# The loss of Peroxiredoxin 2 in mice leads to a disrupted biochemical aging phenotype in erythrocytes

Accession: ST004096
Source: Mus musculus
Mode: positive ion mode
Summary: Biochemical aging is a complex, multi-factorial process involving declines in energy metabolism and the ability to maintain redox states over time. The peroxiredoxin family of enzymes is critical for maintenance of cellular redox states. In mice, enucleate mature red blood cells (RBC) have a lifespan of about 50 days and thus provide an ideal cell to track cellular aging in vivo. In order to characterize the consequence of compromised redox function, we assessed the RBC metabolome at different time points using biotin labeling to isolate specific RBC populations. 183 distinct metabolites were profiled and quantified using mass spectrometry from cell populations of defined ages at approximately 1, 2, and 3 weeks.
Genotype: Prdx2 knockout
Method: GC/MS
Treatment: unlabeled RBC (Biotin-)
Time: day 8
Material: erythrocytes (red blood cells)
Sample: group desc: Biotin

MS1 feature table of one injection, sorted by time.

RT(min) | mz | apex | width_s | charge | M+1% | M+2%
6.43 | 59.1 | 1.1e5 | 1 | - | - | -
6.43 | 149.1 | 9.7e4 | 5 | - | - | -
6.44 | 216.4 | 1.4e5 | 2 | - | - | -
6.44 | 66.2 | 1.2e5 | 3 | - | - | -
6.45 | 197.2 | 1.6e5 | 1 | - | - | -
6.45 | 212.3 | 7.4e4 | 1 | 1 | 22 | -
6.45 | 221.4 | 8.1e4 | 2 | - | - | -
6.46 | 111.4 | 3.7e5 | 1 | - | - | -
6.46 | 125.6 | 1.2e5 | 1 | - | - | -
6.46 | 80.2 | 1.2e5 | 2 | - | - | -
6.46 | 85.1 | 1.0e5 | 1 | - | - | -
6.46 | 84.2 | 3.5e5 | 1 | - | - | -
6.46 | 57.1 | 3.2e5 | 1 | - | - | -
6.46 | 110.4 | 3.0e5 | 2 | - | - | -
6.46 | 152.1 | 2.6e5 | 1 | - | - | -
6.46 | 97.2 | 2.2e5 | 1 | - | - | -
6.46 | 126.1 | 2.1e5 | 1 | - | - | -
6.46 | 67.1 | 2.1e5 | 1 | - | - | -
6.46 | 148.1 | 1.9e5 | 3 | - | - | -
6.46 | 167.1 | 1.6e5 | 2 | - | - | -
6.46 | 193.1 | 1.2e5 | 1 | - | - | -
6.46 | 71.1 | 1.2e5 | 2 | - | - | -
6.46 | 108.9 | 1.1e5 | 1 | - | - | -
6.46 | 94.2 | 9.5e4 | 1 | - | - | -
6.46 | 53.1 | 9.5e4 | 1 | - | - | -
6.46 | 429.2 | 9.5e4 | 1 | 1 | 45 | -
6.46 | 78.1 | 8.3e4 | 2 | - | - | -
6.46 | 325.1 | 8.0e4 | 1 | - | - | -
6.46 | 108.0 | 7.9e4 | 1 | - | - | -
6.46 | 342.0 | 7.1e4 | 3 | - | - | -
6.46 | 58.1 | 3.7e5 | 1 | - | - | -
6.46 | 55.1 | 3.1e5 | 1 | - | - | -
6.46 | 110.0 | 2.6e5 | 1 | - | - | -
6.46 | 223.1 | 2.1e5 | 2 | - | - | -
6.46 | 83.1 | 1.8e5 | 1 | - | - | -
6.46 | 222.2 | 1.2e5 | 1 | - | - | -
6.46 | 80.0 | 1.2e5 | 2 | - | - | -
6.46 | 81.2 | 1.1e5 | 2 | - | - | -
6.46 | 127.1 | 1.0e5 | 1 | - | - | -
6.46 | 194.2 | 7.7e4 | 2 | - | - | -
6.47 | 341.1 | 2.8e5 | 2 | 1 | 30 | 24
6.47 | 95.2 | 1.0e5 | 2 | - | - | -
6.49 | 173.2 | 1.8e5 | 2 | - | - | -
6.50 | 59.0 | 1.9e5 | 1 | - | - | -
6.50 | 133.0 | 1.6e5 | 1 | - | - | -
6.50 | 276.3 | 1.3e5 | 1 | 1 | 19 | -
6.50 | 148.8 | 1.2e5 | 3 | - | - | -
6.50 | 192.2 | 8.8e4 | 3 | - | - | -
6.50 | 172.7 | 8.0e4 | 1 | - | - | -
6.50 | 209.4 | 7.6e4 | 1 | - | - | -
6.50 | 246.1 | 7.5e4 | 1 | - | - | -
6.50 | 86.1 | 2.9e5 | 2 | - | - | -
6.50 | 100.1 | 2.1e5 | 1 | - | - | -
6.50 | 131.0 | 9.1e4 | 2 | - | - | -
6.50 | 172.1 | 8.6e4 | 1 | - | - | -
6.51 | 191.2 | 1.4e5 | 1 | - | - | -
6.53 | 219.1 | 8.1e4 | 1 | - | - | -
6.53 | 142.7 | 1.5e5 | 2 | - | - | -
6.53 | 75.9 | 1.5e5 | 1 | - | - | -
6.53 | 176.4 | 7.8e4 | 2 | - | - | -
6.54 | 124.2 | 3.6e5 | 1 | - | - | -
6.54 | 162.1 | 3.2e5 | 1 | - | - | -
6.54 | 81.1 | 3.2e5 | 1 | - | - | -
6.54 | 163.1 | 2.7e5 | 1 | - | - | -
6.54 | 83.1 | 2.6e5 | 1 | - | - | -
6.54 | 85.2 | 2.5e5 | 2 | - | - | -
6.54 | 280.4 | 2.3e5 | 1 | - | - | -
6.54 | 265.3 | 2.2e5 | 1 | - | - | -
6.54 | 266.4 | 2.1e5 | 1 | - | - | -
6.54 | 99.1 | 2.1e5 | 1 | - | - | -
6.54 | 112.2 | 2.0e5 | 1 | - | - | -
6.54 | 80.1 | 1.8e5 | 2 | - | - | -
6.54 | 116.2 | 1.7e5 | 1 | - | - | -
6.54 | 135.1 | 1.6e5 | 1 | - | - | -
6.54 | 133.2 | 1.5e5 | 2 | - | - | -
6.54 | 115.1 | 1.4e5 | 1 | - | - | -
6.54 | 279.1 | 1.1e5 | 1 | - | - | -
6.54 | 175.4 | 1.1e5 | 2 | - | - | -
6.54 | 188.3 | 9.4e4 | 2 | - | - | -
6.54 | 166.2 | 7.2e4 | 1 | - | - | -
6.54 | 134.1 | 7.0e4 | 1 | - | - | -
6.54 | 71.1 | 4.1e5 | 1 | - | - | -
6.54 | 109.0 | 3.8e5 | 1 | - | - | -
6.54 | 120.0 | 3.7e5 | 1 | - | - | -
6.54 | 212.2 | 3.6e5 | 1 | - | - | -
6.54 | 84.1 | 3.6e5 | 1 | - | - | -
6.54 | 146.2 | 3.3e5 | 1 | - | - | -
6.54 | 76.2 | 3.3e5 | 2 | - | - | -
6.54 | 143.1 | 3.2e5 | 1 | - | - | -
6.54 | 119.1 | 3.2e5 | 1 | - | - | -
6.54 | 95.1 | 3.1e5 | 1 | - | - | -
6.54 | 193.2 | 3.1e5 | 1 | 1 | 13 | 18
6.54 | 57.1 | 3.0e5 | 1 | - | - | -
6.54 | 197.2 | 3.0e5 | 1 | - | - | -
6.54 | 78.1 | 2.7e5 | 1 | - | - | -
6.54 | 185.2 | 2.5e5 | 1 | - | - | -
6.54 | 138.5 | 2.3e5 | 1 | - | - | -
6.54 | 209.1 | 2.1e5 | 1 | - | - | -
6.54 | 100.0 | 2.1e5 | 1 | - | - | -
6.54 | 114.1 | 2.1e5 | 1 | - | - | -
6.54 | 113.1 | 2.0e5 | 1 | - | - | -
6.54 | 189.2 | 2.0e5 | 1 | - | - | -
6.54 | 137.1 | 2.0e5 | 1 | - | - | -
6.54 | 123.2 | 2.0e5 | 2 | - | - | -
6.54 | 145.2 | 1.9e5 | 1 | - | - | -
6.54 | 183.1 | 1.9e5 | 1 | - | - | -
6.54 | 59.1 | 1.9e5 | 2 | - | - | -
6.54 | 165.1 | 1.9e5 | 1 | - | - | -
6.54 | 118.0 | 1.8e5 | 1 | - | - | -
6.54 | 117.1 | 1.8e5 | 1 | - | - | -
6.54 | 141.1 | 1.8e5 | 1 | - | - | -
6.54 | 106.0 | 1.6e5 | 1 | - | - | -
6.54 | 67.0 | 1.6e5 | 1 | - | - | -
6.54 | 151.1 | 1.4e5 | 1 | - | - | -
6.54 | 92.1 | 1.4e5 | 1 | - | - | -
6.54 | 174.9 | 1.3e5 | 1 | - | - | -
6.54 | 211.3 | 1.3e5 | 2 | - | - | -
6.54 | 136.0 | 1.3e5 | 1 | - | - | -
6.54 | 53.1 | 1.2e5 | 1 | - | - | -
6.54 | 210.2 | 1.2e5 | 1 | - | - | -
6.54 | 161.1 | 1.2e5 | 1 | - | - | -
6.54 | 103.1 | 1.2e5 | 1 | - | - | -
6.54 | 52.2 | 1.2e5 | 1 | - | - | -
6.54 | 263.2 | 1.1e5 | 1 | - | - | -
6.54 | 171.2 | 1.1e5 | 2 | - | - | -
6.54 | 239.2 | 1.1e5 | 1 | - | - | -
6.54 | 93.2 | 1.1e5 | 1 | - | - | -
6.54 | 184.2 | 1.0e5 | 1 | - | - | -
6.54 | 238.2 | 1.0e5 | 1 | - | - | -
6.54 | 94.2 | 1.0e5 | 1 | - | - | -
6.54 | 79.1 | 1.0e5 | 1 | - | - | -
6.54 | 137.9 | 9.9e4 | 2 | - | - | -
6.54 | 144.1 | 9.8e4 | 1 | - | - | -
6.54 | 108.1 | 9.7e4 | 2 | - | - | -
6.54 | 186.1 | 9.6e4 | 1 | - | - | -
6.54 | 130.2 | 9.5e4 | 1 | - | - | -
6.54 | 63.0 | 9.4e4 | 1 | - | - | -
6.54 | 164.1 | 9.1e4 | 1 | - | - | -
6.54 | 87.1 | 8.8e4 | 1 | - | - | -
6.54 | 150.2 | 8.4e4 | 1 | - | - | -
6.54 | 121.1 | 8.1e4 | 2 | - | - | -
6.54 | 91.2 | 7.8e4 | 1 | - | - | -
6.54 | 167.2 | 7.7e4 | 1 | - | - | -
6.54 | 221.2 | 7.6e4 | 1 | - | - | -
6.55 | 58.1 | 2.1e5 | 1 | - | - | -
6.55 | 139.3 | 1.9e5 | 1 | - | - | -
6.55 | 110.1 | 1.9e5 | 2 | - | - | -
6.55 | 105.1 | 1.2e5 | 1 | - | - | -
6.55 | 90.1 | 8.5e4 | 2 | - | - | -
6.55 | 279.8 | 8.2e4 | 1 | - | - | -
6.55 | 172.3 | 7.7e4 | 2 | - | - | -
6.55 | 66.1 | 9.4e4 | 4 | - | - | -
6.55 | 206.2 | 7.2e4 | 1 | - | - | -
6.59 | 58.8 | 8.2e4 | 2 | - | - | -
6.60 | 192.0 | 7.0e4 | 2 | - | - | -
6.63 | 298.9 | 1.0e5 | 2 | - | - | -
6.64 | 97.5 | 1.5e5 | 1 | - | - | -
6.65 | 267.0 | 1.3e5 | 1 | 1 | 18 | 30
6.65 | 467.2 | 7.0e4 | 1 | - | - | -
6.65 | 119.8 | 1.5e5 | 1 | 1 | 9 | -
6.65 | 467.3 | 9.4e4 | 2 | - | - | -
6.65 | 170.1 | 8.2e4 | 2 | - | - | -
6.65 | 282.2 | 3.3e5 | 1 | 1 | 28 | -
6.65 | 68.0 | 2.4e5 | 1 | - | - | -
6.65 | 281.1 | 2.2e5 | 2 | - | - | -
6.65 | 96.0 | 2.1e5 | 2 | - | - | -
6.65 | 81.3 | 1.7e5 | 1 | - | - | -
6.65 | 70.1 | 1.6e5 | 1 | - | - | -
6.65 | 56.1 | 1.5e5 | 2 | - | - | -
6.65 | 466.2 | 1.4e5 | 2 | - | - | -
6.65 | 116.2 | 9.1e4 | 1 | - | - | -
6.66 | 77.1 | 3.0e5 | 4 | - | - | -
6.66 | 76.5 | 1.9e5 | 1 | - | - | -
6.66 | 96.2 | 1.4e5 | 2 | - | - | -
6.66 | 139.2 | 8.4e4 | 1 | 1 | 12 | -
6.66 | 54.1 | 8.2e4 | 1 | - | - | -
6.66 | 78.2 | 8.0e4 | 1 | - | - | -
6.66 | 55.1 | 7.5e4 | 2 | - | - | -
6.66 | 74.6 | 1.2e5 | 1 | - | - | -
6.66 | 120.1 | 1.1e5 | 2 | 1 | 13 | 25
6.66 | 58.1 | 8.7e4 | 3 | - | - | -
6.70 | 209.2 | 9.5e4 | 2 | - | - | -
6.70 | 221.3 | 9.8e4 | 1 | - | - | -
6.71 | 267.1 | 9.9e4 | 1 | - | - | -
6.71 | 126.2 | 1.5e5 | 1 | 1 | 6 | 7
6.72 | 110.0 | 2.0e5 | 1 | - | - | -
6.72 | 96.1 | 8.8e4 | 2 | - | - | -
6.73 | 86.0 | 1.2e5 | 1 | - | - | -
6.75 | 66.1 | 7.9e4 | 1 | - | - | -
6.75 | 71.9 | 2.4e5 | 3 | - | - | -
6.75 | 146.4 | 1.6e5 | 1 | - | - | -
6.75 | 192.1 | 1.1e5 | 3 | - | - | -
6.75 | 220.9 | 9.5e4 | 1 | - | - | -
6.75 | 248.3 | 8.3e4 | 3 | - | - | -
6.75 | 152.2 | 7.8e4 | 1 | - | - | -
6.75 | 209.1 | 3.4e5 | 3 | - | - | -
6.75 | 410.1 | 3.0e5 | 1 | 1 | 40 | 24
6.75 | 279.2 | 2.5e5 | 2 | - | - | -
6.75 | 191.0 | 2.4e5 | 3 | - | - | -
6.75 | 225.1 | 2.0e5 | 1 | - | - | -
6.75 | 280.8 | 2.0e5 | 1 | - | - | -
6.75 | 193.1 | 1.7e5 | 2 | - | - | -
6.75 | 168.4 | 1.4e5 | 1 | - | - | -
6.75 | 229.2 | 1.3e5 | 2 | - | - | -
6.75 | 283.1 | 1.3e5 | 2 | - | - | -
6.75 | 282.2 | 1.2e5 | 1 | - | - | -
6.75 | 294.3 | 1.1e5 | 2 | - | - | -
6.75 | 210.1 | 9.3e4 | 3 | - | - | -
6.75 | 76.2 | 9.2e4 | 4 | - | - | -
6.75 | 59.1 | 8.5e4 | 4 | - | - | -
6.75 | 58.1 | 7.9e4 | 5 | - | - | -
6.75 | 204.1 | 7.4e4 | 2 | - | - | -
6.76 | 77.0 | 3.2e5 | 3 | - | - | -
6.76 | 281.2 | 3.0e5 | 3 | - | - | -
6.76 | 148.1 | 2.2e5 | 1 | - | - | -
6.76 | 211.1 | 2.0e5 | 1 | - | - | -
6.76 | 151.0 | 1.6e5 | 2 | - | - | -
6.76 | 234.1 | 1.0e5 | 1 | 1 | 19 | -
6.76 | 144.2 | 9.5e4 | 1 | - | - | -
6.76 | 189.1 | 8.9e4 | 3 | - | - | -
6.76 | 226.1 | 8.4e4 | 1 | - | - | -
6.77 | 146.0 | 1.2e5 | 2 | - | - | -
6.77 | 149.1 | 7.5e4 | 3 | - | - | -
6.77 | 297.3 | 1.6e5 | 2 | - | - | -
6.78 | 299.1 | 3.9e5 | 3 | 1 | 34 | 18
6.78 | 168.0 | 2.2e5 | 3 | - | - | -
6.78 | 205.2 | 1.5e5 | 3 | - | - | -
6.78 | 221.3 | 1.4e5 | 2 | - | - | -
6.78 | 247.9 | 1.3e5 | 2 | - | - | -
6.78 | 100.1 | 1.2e5 | 4 | - | - | -
6.78 | 298.2 | 1.1e5 | 2 | - | - | -
6.78 | 322.3 | 1.1e5 | 1 | - | - | -
6.78 | 306.1 | 7.7e4 | 1 | 1 | 21 | -
6.78 | 280.2 | 1.5e5 | 2 | - | - | -
6.78 | 70.1 | 1.3e5 | 1 | - | - | -
6.78 | 133.1 | 1.0e5 | 3 | - | - | -
6.78 | 249.1 | 9.0e4 | 3 | - | - | -
6.78 | 265.0 | 8.8e4 | 4 | - | - | -
6.78 | 93.1 | 1.0e5 | 2 | - | - | -
6.78 | 119.4 | 9.7e4 | 1 | - | - | -
6.78 | 56.1 | 9.1e4 | 4 | - | - | -
6.78 | 144.0 | 9.1e4 | 1 | - | - | -
6.78 | 186.3 | 7.8e4 | 1 | - | - | -
6.79 | 120.1 | 2.0e5 | 1 | - | - | -
6.79 | 94.1 | 1.4e5 | 1 | - | - | -
6.79 | 68.1 | 8.4e4 | 2 | - | - | -
6.79 | 67.0 | 7.9e4 | 1 | - | - | -
6.79 | 131.1 | 8.6e4 | 2 | - | - | -
6.82 | 86.2 | 2.6e5 | 2 | - | - | -
6.82 | 85.4 | 9.0e4 | 2 | - | - | -
6.85 | 245.2 | 1.5e5 | 1 | - | - | -
6.87 | 281.1 | 1.8e5 | 1 | - | - | -
6.87 | 96.0 | 9.3e4 | 2 | - | - | -
6.87 | 220.9 | 8.1e4 | 1 | - | - | -
6.87 | 267.1 | 1.2e5 | 1 | - | - | -
6.87 | 221.3 | 1.1e5 | 2 | - | - | -
6.88 | 191.1 | 1.1e5 | 2 | - | - | -
6.89 | 96.0 | 8.8e4 | 1 | - | - | -
6.91 | 306.1 | 1.6e5 | 1 | - | - | -
6.91 | 215.1 | 1.2e5 | 1 | - | - | -
6.91 | 200.4 | 1.0e5 | 1 | - | - | -
6.91 | 145.9 | 8.7e4 | 2 | - | - | -
6.91 | 133.1 | 3.6e5 | 2 | - | - | -
6.91 | 216.1 | 3.5e5 | 1 | - | - | -
6.91 | 116.1 | 3.1e5 | 1 | - | - | -
6.91 | 189.2 | 2.6e5 | 1 | - | - | -
6.91 | 117.0 | 2.6e5 | 1 | - | - | -
6.91 | 132.1 | 2.4e5 | 2 | - | - | -
6.91 | 58.1 | 2.2e5 | 2 | - | - | -
6.91 | 131.1 | 2.1e5 | 1 | - | - | -
6.91 | 101.0 | 1.9e5 | 1 | - | - | -
6.91 | 71.0 | 1.5e5 | 2 | - | - | -
6.91 | 114.2 | 1.5e5 | 1 | - | - | -
6.91 | 115.1 | 1.4e5 | 2 | - | - | -
6.91 | 190.2 | 1.4e5 | 1 | - | - | -
6.91 | 99.2 | 1.1e5 | 2 | - | - | -
6.91 | 76.0 | 1.1e5 | 2 | - | - | -
6.91 | 145.3 | 1.1e5 | 2 | - | - | -
6.91 | 174.2 | 1.0e5 | 1 | - | - | -
6.91 | 57.1 | 9.9e4 | 2 | - | - | -
6.91 | 55.1 | 9.0e4 | 2 | - | - | -
6.91 | 118.1 | 8.9e4 | 1 | - | - | -
6.91 | 84.2 | 8.8e4 | 3 | - | - | -
6.91 | 299.1 | 7.9e4 | 4 | - | - | -
6.91 | 394.3 | 7.2e4 | 1 | 1 | 14 | -
6.92 | 146.4 | 3.7e5 | 1 | - | - | -
6.92 | 59.1 | 2.9e5 | 2 | - | - | -
6.92 | 103.1 | 2.0e5 | 1 | - | - | -
6.92 | 182.2 | 2.0e5 | 1 | - | - | -
6.92 | 130.2 | 1.6e5 | 1 | - | - | -
6.92 | 70.0 | 1.6e5 | 2 | - | - | -
6.92 | 98.1 | 1.1e5 | 1 | - | - | -
6.92 | 86.1 | 1.1e5 | 2 | - | - | -
6.92 | 158.0 | 9.9e4 | 1 | - | - | -
6.92 | 172.3 | 9.9e4 | 2 | - | - | -
6.92 | 201.1 | 9.9e4 | 1 | - | - | -
6.92 | 183.1 | 9.4e4 | 2 | - | - | -
6.92 | 119.1 | 8.8e4 | 1 | - | - | -
6.92 | 134.2 | 8.5e4 | 1 | - | - | -
6.92 | 61.0 | 7.9e4 | 1 | - | - | -
6.92 | 282.2 | 7.8e4 | 1 | - | - | -
6.92 | 143.1 | 7.7e4 | 2 | - | - | -
6.92 | 143.9 | 7.7e4 | 1 | - | - | -
6.92 | 89.1 | 7.6e4 | 2 | - | - | -
6.92 | 113.1 | 3.1e5 | 2 | - | - | -
6.92 | 239.3 | 1.7e5 | 1 | - | - | -
6.92 | 66.1 | 9.1e4 | 2 | - | - | -
6.92 | 169.1 | 8.6e4 | 2 | - | - | -
6.92 | 213.2 | 8.4e4 | 2 | - | - | -
6.92 | 85.2 | 7.0e4 | 2 | - | - | -
6.92 | 238.7 | 7.4e4 | 2 | - | - | -
6.95 | 209.1 | 8.3e4 | 6 | - | - | -
6.96 | 221.2 | 1.1e5 | 2 | - | - | -
6.97 | 255.2 | 1.1e5 | 2 | - | - | -
6.98 | 146.3 | 9.1e4 | 1 | - | - | -
6.98 | 206.3 | 7.7e4 | 1 | - | - | -
7.00 | 267.1 | 8.5e4 | 2 | - | - | -
7.00 | 299.2 | 7.3e4 | 3 | - | - | -
7.03 | 126.2 | 8.8e4 | 2 | - | - | -
7.04 | 216.2 | 3.2e5 | 1 | 1 | 24 | 10
7.04 | 75.1 | 3.2e5 | 2 | - | - | -
7.04 | 117.1 | 1.6e5 | 2 | 1 | 12 | -
7.04 | 172.2 | 1.5e5 | 1 | 1 | 22 | -
7.04 | 72.2 | 3.8e5 | 2 | - | - | -
7.04 | 71.7 | 1.8e5 | 1 | - | - | -
7.04 | 58.1 | 1.5e5 | 2 | - | - | -
7.04 | 115.1 | 1.0e5 | 1 | - | - | -
7.04 | 100.2 | 9.5e4 | 2 | - | - | -
7.04 | 85.8 | 8.4e4 | 2 | - | - | -
7.04 | 101.1 | 7.4e4 | 1 | - | - | -
7.05 | 69.0 | 1.6e5 | 2 | - | - | -
7.07 | 193.1 | 9.1e4 | 2 | - | - | -
7.07 | 191.1 | 8.6e4 | 1 | - | - | -
7.07 | 86.2 | 1.1e5 | 2 | - | - | -
7.08 | 67.1 | 7.3e4 | 2 | - | - | -
7.08 | 137.1 | 7.2e4 | 1 | - | - | -
7.10 | 66.2 | 7.2e4 | 2 | - | - | -
7.10 | 111.2 | 3.0e5 | 1 | - | - | -
7.10 | 56.1 | 2.4e5 | 2 | - | - | -
7.10 | 296.3 | 1.4e5 | 1 | 1 | 26 | -
7.10 | 120.1 | 1.3e5 | 1 | - | - | -
7.10 | 54.2 | 1.2e5 | 2 | - | - | -
7.10 | 68.2 | 1.0e5 | 2 | - | - | -
7.10 | 77.1 | 3.3e5 | 2 | - | - | -
7.10 | 111.7 | 2.4e5 | 2 | - | - | -
7.10 | 70.0 | 8.2e4 | 3 | - | - | -
7.11 | 72.1 | 3.6e5 | 2 | - | - | -
7.11 | 100.1 | 1.2e5 | 1 | - | - | -
7.11 | 204.2 | 9.9e4 | 2 | - | - | -
7.11 | 55.1 | 7.5e4 | 3 | - | - | -
7.11 | 206.0 | 7.2e4 | 2 | - | - | -
7.11 | 291.2 | 3.5e5 | 1 | - | - | -
7.11 | 292.2 | 2.5e5 | 1 | - | - | -
7.11 | 220.2 | 2.2e5 | 1 | - | - | -
7.11 | 116.4 | 2.2e5 | 1 | - | - | -
7.11 | 101.1 | 2.2e5 | 1 | - | - | -
7.11 | 57.1 | 1.6e5 | 1 | - | - | -
7.11 | 221.1 | 1.5e5 | 2 | - | - | -
7.11 | 131.1 | 1.3e5 | 2 | - | - | -
7.11 | 128.2 | 1.2e5 | 1 | - | - | -
7.11 | 129.1 | 1.0e5 | 1 | - | - | -
7.11 | 132.1 | 9.8e4 | 1 | - | - | -
7.11 | 118.2 | 9.5e4 | 1 | - | - | -
7.11 | 202.3 | 8.1e4 | 2 | - | - | -
7.11 | 203.2 | 7.9e4 | 1 | - | - | -
7.11 | 59.1 | 7.5e4 | 2 | - | - | -
7.12 | 148.1 | 1.4e5 | 4 | - | - | -
7.12 | 58.1 | 1.2e5 | 2 | - | - | -
7.12 | 282.2 | 9.1e4 | 4 | - | - | -
7.12 | 130.1 | 8.5e4 | 1 | - | - | -
7.12 | 133.1 | 8.1e4 | 3 | - | - | -
7.12 | 114.1 | 7.4e4 | 2 | - | - | -
7.12 | 127.2 | 7.1e4 | 1 | - | - | -
7.12 | 86.2 | 3.9e5 | 2 | - | - | -
7.12 | 87.1 | 8.0e4 | 1 | - | - | -
7.14 | 206.6 | 1.6e5 | 2 | - | - | -
7.14 | 192.1 | 7.7e4 | 2 | - | - | -
7.14 | 170.2 | 7.4e4 | 1 | - | - | -
7.18 | 206.2 | 8.5e4 | 3 | - | - | -
7.18 | 311.1 | 9.7e4 | 1 | - | - | -
7.19 | 208.1 | 1.6e5 | 4 | - | - | -
7.19 | 281.1 | 1.5e5 | 3 | - | - | -
7.20 | 206.7 | 1.4e5 | 2 | - | - | -
7.20 | 280.9 | 7.6e4 | 2 | - | - | -
7.20 | 86.2 | 1.4e5 | 1 | - | - | -
7.23 | 66.1 | 7.5e4 | 3 | - | - | -
7.23 | 282.5 | 7.6e4 | 1 | - | - | -
7.24 | 266.8 | 2.2e5 | 1 | - | - | -
7.24 | 209.1 | 1.3e5 | 1 | - | - | -
7.24 | 123.2 | 7.2e4 | 2 | - | - | -
7.25 | 253.2 | 2.1e5 | 1 | 1 | 26 | -
7.25 | 98.2 | 2.0e5 | 1 | - | - | -
7.25 | 104.1 | 1.8e5 | 1 | - | - | -
7.25 | 198.2 | 1.5e5 | 2 | - | - | -
7.25 | 111.1 | 1.4e5 | 2 | - | - | -
7.25 | 120.1 | 1.4e5 | 2 | - | - | -
7.25 | 82.1 | 1.4e5 | 2 | - | - | -
7.25 | 146.4 | 1.3e5 | 1 | - | - | -
7.25 | 193.2 | 1.1e5 | 1 | - | - | -
7.25 | 81.2 | 1.1e5 | 1 | - | - | -
